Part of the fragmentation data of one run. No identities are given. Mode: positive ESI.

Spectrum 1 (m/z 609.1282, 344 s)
m=164.0234 h=200
m=180.0092 h=200
m=238.9903 h=200
m=283.0208 h=200
m=327.0408 h=200
m=336.0060 h=400
m=380.0129 h=400
m=380.0431 h=599
m=424.0550 h=799
m=424.0752 h=599
m=433.0232 h=599
m=433.0408 h=200
m=446.0474 h=200
m=446.1068 h=200
m=468.0880 h=795
m=477.0352 h=400
m=490.0501 h=200
m=490.0999 h=400
m=521.0610 h=599
m=521.0770 h=599
m=565.0705 h=400
m=565.0939 h=999
m=582.2755 h=200
m=609.1321 h=799

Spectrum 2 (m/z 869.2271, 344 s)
m=184.0931 h=57
m=446.0949 h=172
m=446.1157 h=287
m=446.1454 h=57
m=587.1039 h=115
m=587.1414 h=508
m=587.1788 h=228
m=609.1494 h=57
m=728.2069 h=465
m=750.1320 h=115
m=750.1782 h=229
m=750.1974 h=57
m=869.2363 h=999

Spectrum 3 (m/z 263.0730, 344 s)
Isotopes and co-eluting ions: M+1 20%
m=43.0275 h=15
m=44.0484 h=44
m=90.0559 h=544
m=114.0625 h=29
m=132.0745 h=999
m=204.1004 h=29
m=221.1283 h=15
m=246.1203 h=29
m=263.0757 h=44

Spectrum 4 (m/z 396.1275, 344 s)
m=189.0083 h=999
m=233.0408 h=345
m=378.1880 h=115

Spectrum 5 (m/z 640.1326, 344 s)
m=164.0288 h=500
m=200.0633 h=250
m=305.0454 h=250
m=305.0553 h=500
m=305.0822 h=749
m=374.0266 h=749
m=446.0979 h=999
m=446.1335 h=749
m=490.0439 h=250
m=490.0875 h=250
m=543.0720 h=250
m=552.0751 h=250
m=587.0563 h=250
m=587.0903 h=250
m=596.0243 h=250
m=631.0964 h=500
m=631.1105 h=500

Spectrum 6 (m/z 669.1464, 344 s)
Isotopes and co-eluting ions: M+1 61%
m=164.0288 h=221
m=305.0774 h=221
m=387.0718 h=166
m=446.1127 h=999
m=468.0941 h=55
m=490.0626 h=55
m=521.0674 h=55
m=565.1105 h=166
m=587.1243 h=55
m=587.1516 h=166
m=609.1044 h=166
m=609.1286 h=111
m=609.1425 h=111
m=609.1841 h=55
m=631.1034 h=55

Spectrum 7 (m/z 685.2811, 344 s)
m=164.0270 h=243
m=179.9884 h=122
m=180.0110 h=122
m=263.1349 h=122
m=321.0282 h=122
m=321.0559 h=122
m=355.0674 h=122
m=430.0778 h=122
m=446.1008 h=243
m=446.1127 h=122
m=446.1305 h=122
m=462.0665 h=122
m=462.0786 h=122
m=537.0436 h=122
m=607.2746 h=122
m=607.3161 h=122
m=625.0812 h=122
m=641.2756 h=243
m=641.3148 h=243
m=685.2881 h=999

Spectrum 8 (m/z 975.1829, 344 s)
m=179.9978 h=176
m=834.1664 h=176
m=856.1444 h=176
m=862.2735 h=176
m=869.1451 h=176
m=913.1376 h=176
m=913.1886 h=351
m=915.6319 h=351
m=975.1768 h=999

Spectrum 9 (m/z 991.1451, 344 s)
m=179.9941 h=250
m=772.1754 h=250
m=867.1412 h=250
m=872.1429 h=250
m=929.1608 h=250
m=931.0464 h=250
m=931.1193 h=250
m=960.1136 h=250
m=991.1312 h=999

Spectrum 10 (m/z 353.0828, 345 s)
m=40.9606 h=999
m=192.0925 h=117
m=335.0895 h=352

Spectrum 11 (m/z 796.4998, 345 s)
m=446.1245 h=251
m=796.4957 h=999

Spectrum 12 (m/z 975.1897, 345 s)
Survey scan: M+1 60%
m=179.9978 h=87
m=446.0978 h=87
m=825.1281 h=87
m=834.1257 h=87
m=913.1799 h=87
m=913.2139 h=260
m=915.1385 h=87
m=915.1768 h=87
m=945.1330 h=87
m=975.1854 h=999

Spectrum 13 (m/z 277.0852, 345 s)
m=60.0534 h=161
m=87.0438 h=323
m=100.0720 h=161
m=104.0640 h=161
m=104.0726 h=161
m=111.0481 h=161
m=113.9875 h=323
m=116.0173 h=484
m=128.0520 h=807
m=128.0664 h=161
m=128.0807 h=161
m=144.0101 h=323
m=146.0918 h=999
m=149.0192 h=161
m=162.0175 h=484
m=185.0820 h=161
m=189.0160 h=323
m=231.0628 h=323
m=231.0820 h=161

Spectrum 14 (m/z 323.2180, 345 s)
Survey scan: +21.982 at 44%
m=60.0839 h=75
m=85.0235 h=37
m=103.0315 h=37
m=162.1141 h=999
m=163.1140 h=37
m=173.0288 h=112
m=182.0094 h=37

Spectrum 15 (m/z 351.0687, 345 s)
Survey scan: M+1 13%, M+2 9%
m=162.1123 h=333
m=351.0723 h=999

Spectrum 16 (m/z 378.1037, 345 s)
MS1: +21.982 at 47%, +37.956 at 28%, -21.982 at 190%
m=173.0214 h=749
m=174.0061 h=500
m=237.0240 h=500
m=249.0744 h=999
m=333.0861 h=250
m=342.0682 h=250
m=361.0848 h=250

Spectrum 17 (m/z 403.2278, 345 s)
m=72.0783 h=999
m=112.0856 h=666
m=116.0658 h=666
m=138.9973 h=333
m=155.1116 h=333
m=157.1026 h=333
m=158.0993 h=666
m=175.1183 h=999
m=176.0362 h=333
m=180.0035 h=666
m=185.0801 h=333
m=196.0291 h=333
m=201.1121 h=333
m=211.1077 h=333
m=250.0934 h=333
m=257.1515 h=666
m=257.1695 h=666
m=268.1230 h=666
m=385.2189 h=666

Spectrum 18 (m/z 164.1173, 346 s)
m=43.0164 h=45
m=44.0231 h=45
m=45.0198 h=22
m=45.0528 h=22
m=57.0323 h=22
m=58.0684 h=45
m=59.0351 h=22
m=59.0686 h=22
m=60.0783 h=45
m=61.0845 h=22
m=62.9815 h=999
m=85.0312 h=45
m=86.0318 h=22
m=87.0292 h=45
m=102.0893 h=67
m=103.0927 h=22
m=104.1025 h=45
m=105.0452 h=67
m=105.0509 h=45
m=120.0043 h=22

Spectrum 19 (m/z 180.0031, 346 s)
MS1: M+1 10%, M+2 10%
m=78.9538 h=999

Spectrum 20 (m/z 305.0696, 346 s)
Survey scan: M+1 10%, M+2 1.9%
m=62.9826 h=141
m=99.0399 h=11
m=119.9981 h=466
m=141.9834 h=11
m=144.0959 h=23
m=162.1049 h=11
m=164.0303 h=999

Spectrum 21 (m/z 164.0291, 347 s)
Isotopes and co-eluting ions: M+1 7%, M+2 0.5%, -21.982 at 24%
m=43.0136 h=59
m=44.0194 h=29
m=45.0198 h=29
m=57.0333 h=29
m=58.0599 h=29
m=59.0664 h=29
m=60.0794 h=59
m=61.0791 h=29
m=62.9815 h=999
m=85.0273 h=29
m=86.0253 h=29
m=87.0358 h=88
m=102.0822 h=29
m=103.0342 h=29
m=103.0942 h=29
m=104.0968 h=29
m=105.0437 h=88
m=119.9966 h=29

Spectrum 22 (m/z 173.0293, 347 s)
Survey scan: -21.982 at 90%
m=85.9576 h=999

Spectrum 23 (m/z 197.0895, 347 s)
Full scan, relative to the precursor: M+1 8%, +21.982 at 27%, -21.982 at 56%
m=152.0655 h=999
m=197.0867 h=135

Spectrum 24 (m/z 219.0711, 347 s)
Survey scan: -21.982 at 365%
m=62.9815 h=500
m=84.0737 h=500
m=84.0814 h=500
m=93.0744 h=999
m=202.0735 h=500
m=203.1416 h=500

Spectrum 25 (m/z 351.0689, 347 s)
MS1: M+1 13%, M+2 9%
m=335.0838 h=354
m=335.1018 h=177
m=351.0692 h=999

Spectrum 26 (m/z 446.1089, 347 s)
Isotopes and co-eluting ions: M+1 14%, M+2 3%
m=62.9815 h=10
m=120.0027 h=82
m=164.0267 h=999
m=189.0022 h=10
m=261.0415 h=16
m=305.0694 h=163
m=327.0606 h=10

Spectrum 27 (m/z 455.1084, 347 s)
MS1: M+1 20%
m=119.9981 h=19
m=129.0636 h=19
m=164.0303 h=170
m=173.0304 h=999
m=270.0543 h=38
m=292.0173 h=19
m=305.0449 h=19
m=305.0743 h=38
m=314.0763 h=277
m=323.1384 h=19
m=336.0208 h=19
m=411.0954 h=19
m=455.1084 h=19

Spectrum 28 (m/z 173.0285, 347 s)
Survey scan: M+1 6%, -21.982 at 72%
m=173.0306 h=999

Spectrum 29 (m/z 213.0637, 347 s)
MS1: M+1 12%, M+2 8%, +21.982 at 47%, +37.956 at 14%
m=213.1235 h=999

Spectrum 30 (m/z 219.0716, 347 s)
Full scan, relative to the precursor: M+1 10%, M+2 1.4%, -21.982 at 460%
m=62.9793 h=999
m=84.0802 h=500
m=86.0280 h=500
m=219.0684 h=500

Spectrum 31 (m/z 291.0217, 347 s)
m=62.9782 h=42
m=137.0113 h=42
m=190.0200 h=42
m=198.9755 h=999

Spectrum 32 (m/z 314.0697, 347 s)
m=70.0644 h=41
m=164.0305 h=81
m=173.0250 h=999

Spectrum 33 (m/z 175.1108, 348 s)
m=43.0155 h=11
m=60.0435 h=11
m=60.0566 h=19
m=70.0632 h=999
m=71.0488 h=15
m=112.0737 h=27
m=116.0672 h=11

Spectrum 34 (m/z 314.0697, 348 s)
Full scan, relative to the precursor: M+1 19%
m=119.9967 h=45
m=164.0323 h=45
m=172.4931 h=45
m=173.0324 h=999

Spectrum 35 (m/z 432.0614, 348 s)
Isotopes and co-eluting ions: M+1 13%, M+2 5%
m=56.0518 h=27
m=62.9827 h=27
m=74.0626 h=54
m=119.9983 h=54
m=120.0106 h=27
m=120.0691 h=135
m=164.0341 h=213
m=164.9226 h=27
m=173.0361 h=54
m=176.0361 h=27
m=198.9774 h=693
m=214.1504 h=27
m=220.9568 h=81
m=220.9735 h=27
m=273.0139 h=54
m=273.0208 h=27
m=285.0597 h=27
m=290.1189 h=27
m=291.0195 h=999
m=313.0689 h=54
m=339.9920 h=27
m=340.0205 h=54
m=388.0343 h=27
m=432.0673 h=27

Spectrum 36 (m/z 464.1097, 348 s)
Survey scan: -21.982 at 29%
m=119.9983 h=35
m=164.0269 h=35
m=173.0306 h=999
m=179.9977 h=70
m=181.9903 h=35
m=198.9675 h=35
m=306.9872 h=35
m=314.0493 h=35
m=314.0717 h=105
m=322.9494 h=35
m=322.9772 h=70
m=323.0782 h=290
m=336.1320 h=35
m=343.0277 h=35
m=345.0425 h=35
m=345.0764 h=35
m=405.1090 h=35
m=464.1134 h=35

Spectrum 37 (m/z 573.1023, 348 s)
m=164.0287 h=298
m=198.9774 h=175
m=198.9854 h=70
m=249.0477 h=70
m=291.0291 h=805
m=305.0723 h=105
m=312.9968 h=35
m=340.0128 h=140
m=340.0309 h=70
m=347.0291 h=35
m=362.0011 h=174
m=388.0564 h=35
m=430.7072 h=35
m=432.0556 h=999
m=481.0486 h=35
m=481.0733 h=35
m=529.0525 h=35
m=529.1042 h=35

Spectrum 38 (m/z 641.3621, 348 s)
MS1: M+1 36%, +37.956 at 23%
m=86.0958 h=28
m=169.0957 h=28
m=180.0015 h=55
m=186.0889 h=55
m=283.1341 h=28
m=283.1507 h=28
m=285.1546 h=28
m=291.0267 h=28
m=323.0782 h=28
m=326.1747 h=28
m=354.1727 h=218
m=354.2071 h=83
m=356.1987 h=55
m=356.2093 h=28
m=374.0046 h=55
m=374.0155 h=28
m=374.0318 h=110
m=374.0481 h=83
m=425.2014 h=28
m=425.2419 h=83
m=446.1273 h=28
m=453.2223 h=172
m=453.2432 h=255
m=453.2701 h=308
m=455.0999 h=28
m=524.2990 h=168
m=623.3851 h=83
m=641.3607 h=999

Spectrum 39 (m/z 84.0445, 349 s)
m=42.0323 h=999

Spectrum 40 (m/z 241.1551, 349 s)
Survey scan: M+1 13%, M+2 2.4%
m=58.0652 h=149
m=70.0667 h=149
m=72.0818 h=75
m=84.0750 h=149
m=84.0828 h=75
m=85.0610 h=75
m=98.0955 h=75
m=98.9729 h=224
m=98.9868 h=75
m=128.1012 h=75
m=128.1171 h=75
m=144.1011 h=75
m=196.0840 h=75
m=196.0978 h=224
m=241.1586 h=999

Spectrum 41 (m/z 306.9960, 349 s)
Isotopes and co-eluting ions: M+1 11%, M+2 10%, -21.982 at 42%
m=164.0250 h=500
m=165.0362 h=500
m=166.0324 h=500
m=166.0759 h=999
m=166.0867 h=999
m=214.9427 h=500

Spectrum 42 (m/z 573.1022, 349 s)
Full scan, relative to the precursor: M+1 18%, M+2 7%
m=164.0340 h=252
m=173.0268 h=31
m=198.9694 h=93
m=198.9813 h=124
m=291.0218 h=711
m=305.0573 h=62
m=312.9867 h=31
m=340.0255 h=93
m=361.9982 h=181
m=388.0340 h=62
m=430.7274 h=31
m=432.0699 h=999
m=437.0263 h=31
m=481.0298 h=62
m=481.0606 h=62
m=529.0651 h=31

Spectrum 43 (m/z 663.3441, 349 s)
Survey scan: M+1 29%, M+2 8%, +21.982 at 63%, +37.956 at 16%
m=173.0249 h=24
m=455.0966 h=24
m=455.1086 h=24
m=467.0907 h=24
m=544.0607 h=24
m=559.0465 h=24
m=564.2717 h=49
m=603.0944 h=24
m=603.1255 h=24
m=663.3536 h=999

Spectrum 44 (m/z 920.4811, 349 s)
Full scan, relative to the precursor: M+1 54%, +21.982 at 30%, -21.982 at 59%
m=164.0358 h=11
m=446.1151 h=11
m=663.3500 h=11
m=917.5623 h=11
m=917.6559 h=11
m=920.4803 h=999

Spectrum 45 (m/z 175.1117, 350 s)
m=43.0173 h=14
m=60.0555 h=15
m=70.0643 h=999
m=112.0766 h=23
m=116.0626 h=14
m=116.0732 h=14

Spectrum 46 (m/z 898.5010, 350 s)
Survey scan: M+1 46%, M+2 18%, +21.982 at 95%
m=180.0033 h=9
m=195.9719 h=9
m=219.0641 h=9
m=453.2220 h=9
m=473.2701 h=9
m=522.2639 h=9
m=524.2922 h=9
m=593.2959 h=9
m=611.3217 h=18
m=621.3760 h=9
m=639.3441 h=9
m=641.3318 h=27
m=641.3531 h=64
m=641.3923 h=35
m=641.4101 h=9
m=692.3240 h=9
m=692.3647 h=27
m=692.4276 h=9
m=710.3839 h=71
m=710.4064 h=52
m=740.3949 h=9
m=740.4523 h=18
m=763.3553 h=9
m=763.3824 h=18
m=763.4213 h=27
m=781.4370 h=52
m=781.4605 h=18
m=898.4991 h=999

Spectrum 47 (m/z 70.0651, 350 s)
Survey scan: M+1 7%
m=70.0666 h=999

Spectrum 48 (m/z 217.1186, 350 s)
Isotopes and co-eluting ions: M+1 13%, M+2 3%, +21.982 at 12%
m=70.0631 h=999
m=129.0699 h=33
m=199.1060 h=33

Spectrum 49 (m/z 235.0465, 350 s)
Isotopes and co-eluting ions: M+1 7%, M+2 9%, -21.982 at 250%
m=111.0434 h=999
m=123.0544 h=999

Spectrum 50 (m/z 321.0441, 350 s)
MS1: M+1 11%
m=120.0027 h=500
m=164.0357 h=749
m=180.0031 h=999

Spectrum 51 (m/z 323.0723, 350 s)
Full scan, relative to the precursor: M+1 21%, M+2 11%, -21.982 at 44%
m=173.0118 h=182
m=173.0303 h=999
m=181.9938 h=182
m=191.0380 h=363

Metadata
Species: Homo sapiens
Acquired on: ABI Sciex 6600 TripleTOF
Study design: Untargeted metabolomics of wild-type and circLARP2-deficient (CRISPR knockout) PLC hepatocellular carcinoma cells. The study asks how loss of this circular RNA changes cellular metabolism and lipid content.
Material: Cultured cells
Strain: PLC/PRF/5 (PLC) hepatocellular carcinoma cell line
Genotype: wild type
Sample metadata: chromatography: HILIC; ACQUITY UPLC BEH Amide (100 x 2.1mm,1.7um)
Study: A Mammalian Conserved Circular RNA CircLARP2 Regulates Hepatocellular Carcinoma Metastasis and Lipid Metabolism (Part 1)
